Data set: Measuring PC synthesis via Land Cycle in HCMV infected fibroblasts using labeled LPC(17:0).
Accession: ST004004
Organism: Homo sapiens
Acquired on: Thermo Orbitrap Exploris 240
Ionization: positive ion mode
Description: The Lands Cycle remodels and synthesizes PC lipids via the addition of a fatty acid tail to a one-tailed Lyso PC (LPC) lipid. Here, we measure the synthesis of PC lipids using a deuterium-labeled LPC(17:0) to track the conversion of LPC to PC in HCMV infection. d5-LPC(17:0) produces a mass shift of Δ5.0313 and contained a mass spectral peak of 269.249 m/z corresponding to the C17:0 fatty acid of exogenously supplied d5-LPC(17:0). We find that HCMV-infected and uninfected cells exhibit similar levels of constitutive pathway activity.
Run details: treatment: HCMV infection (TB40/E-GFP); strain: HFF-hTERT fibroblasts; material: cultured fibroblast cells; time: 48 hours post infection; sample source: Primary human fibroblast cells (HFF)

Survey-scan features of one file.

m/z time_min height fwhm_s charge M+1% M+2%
846.6207 8.29 1.6e5 19 - - -
604.5640 8.29 1.5e5 3 - - -
805.5923 8.29 1.1e5 3 - - -
869.6776 8.29 1.1e5 12 - - -
660.4888 8.29 9.4e4 7 - - -
762.6260 8.30 4.7e5 17 - - -
822.6362 8.30 4.5e5 26 1 61 -
812.5541 8.30 2.2e5 5 - - -
877.6367 8.30 1.8e5 11 - - -
756.5897 8.32 7.1e5 10 - - -
1150.8173 8.32 5.4e5 5 1 50 -
1172.7992 8.32 3.1e5 5 1 72 -
720.6498 8.32 1.5e5 7 - - -
786.6808 8.34 4.1e5 4 - - -
636.5559 8.34 3.5e5 6 1 36 -
851.6385 8.34 2.7e5 10 - - -
641.5113 8.34 2.3e5 8 - - -
811.6401 8.34 1.5e5 20 - - -
612.1808 8.34 1.4e5 17 - - -
840.6826 8.34 1.3e5 10 - - -
890.6618 8.34 1.2e5 19 - - -
818.5641 8.34 1.0e5 5 - - -
641.5458 8.36 6.8e5 4 - - -
696.6131 8.36 5.6e5 6 1 54 -
1215.9916 8.36 5.3e5 4 1 71 -
636.5922 8.36 5.3e5 5 1 52 -
612.5922 8.36 4.4e5 19 1 49 -
597.5085 8.36 4.1e5 4 1 46 -
904.6554 8.36 4.0e5 12 1 39 -
845.6790 8.36 3.6e5 16 - - -
594.5818 8.36 3.2e5 4 1 57 -
687.4777 8.36 2.7e5 4 - - -
601.5219 8.36 1.9e5 16 - - -
670.5617 8.36 1.4e5 3 - - -
1211.0366 8.36 1.4e5 3 - - -
858.6806 8.36 1.2e5 8 - - -
893.6046 8.36 1.2e5 6 - - -
878.6401 8.36 8.5e4 7 - - -
893.6235 8.37 2.7e5 12 - - -
920.6423 8.37 2.5e5 14 1 70 -
836.1662 8.37 2.3e5 9 - - -
897.6352 8.37 2.3e5 11 1 65 -
616.5631 8.37 2.2e5 3 - - -
693.5635 8.37 1.5e5 3 - - -
872.6363 8.37 9.8e4 11 - - -
766.5705 8.38 4.6e5 6 1 47 -
637.6236 8.38 3.8e5 4 1 50 -
806.6049 8.38 2.8e5 11 - - -
203.0855 8.38 1.5e5 7 - - -
1244.0236 8.38 1.4e5 3 - - -
426.3193 8.38 9.9e4 7 - - -
818.5881 8.38 6.7e4 7 - - -
812.6968 8.40 3.4e5 4 - - -
624.5558 8.40 2.7e5 5 - - -
669.5769 8.40 2.4e5 6 1 37 -
971.6398 8.40 2.1e5 12 - - -
857.6776 8.40 1.4e5 18 - - -
625.5399 8.40 1.3e5 3 - - -
892.6000 8.40 1.2e5 17 - - -
828.5869 8.40 9.8e4 6 - - -
610.5766 8.41 5.7e5 4 - - -
780.6697 8.41 5.0e5 4 1 66 -
663.4956 8.41 3.9e5 6 1 36 -
833.6786 8.41 3.8e5 14 - - -
203.0811 8.41 2.8e5 7 - - -
899.8009 8.41 2.4e5 3 - - -
839.6787 8.41 2.4e5 10 - - -
724.6445 8.41 1.8e5 4 1 58 -
711.6970 8.41 1.6e5 3 - - -
708.6494 8.41 1.3e5 5 - - -
341.2685 8.41 1.1e5 20 - - -
961.6113 8.41 1.0e5 7 - - -
894.6276 8.43 1.7e5 11 - - -
524.5399 8.43 1.5e5 3 - - -
569.5135 8.43 1.2e5 3 - - -
521.3666 8.43 9.6e4 24 - - -
440.3582 8.43 9.4e4 24 - - -
366.3730 8.43 7.8e4 13 - - -
903.6521 8.44 6.7e5 14 - - -
313.2735 8.44 4.2e5 6 - - -
656.6184 8.44 3.9e5 4 1 50 -
607.4696 8.44 3.5e5 4 1 46 -
786.6368 8.44 3.2e5 19 - - -
721.7176 8.44 2.4e5 6 - - -
648.5556 8.44 1.7e5 4 - - -
972.6433 8.44 1.5e5 9 - - -
628.5871 8.45 2.6e5 4 - - -
806.6857 8.45 2.0e5 3 - - -
750.6271 8.45 1.1e5 14 - - -
706.5377 8.45 7.8e4 7 - - -
794.5672 8.45 7.6e4 11 - - -
652.6711 8.47 2.2e5 4 - - -
833.2396 8.47 1.6e5 19 - - -
687.1995 8.47 1.0e5 19 - - -
286.3014 8.47 7.1e4 25 - - -
684.5896 8.48 6.2e5 4 1 38 -
380.3522 8.48 2.8e5 6 - - -
749.7120 8.48 2.0e5 4 - - -
614.5713 8.48 8.7e4 5 - - -
698.6649 8.48 8.1e4 5 - - -
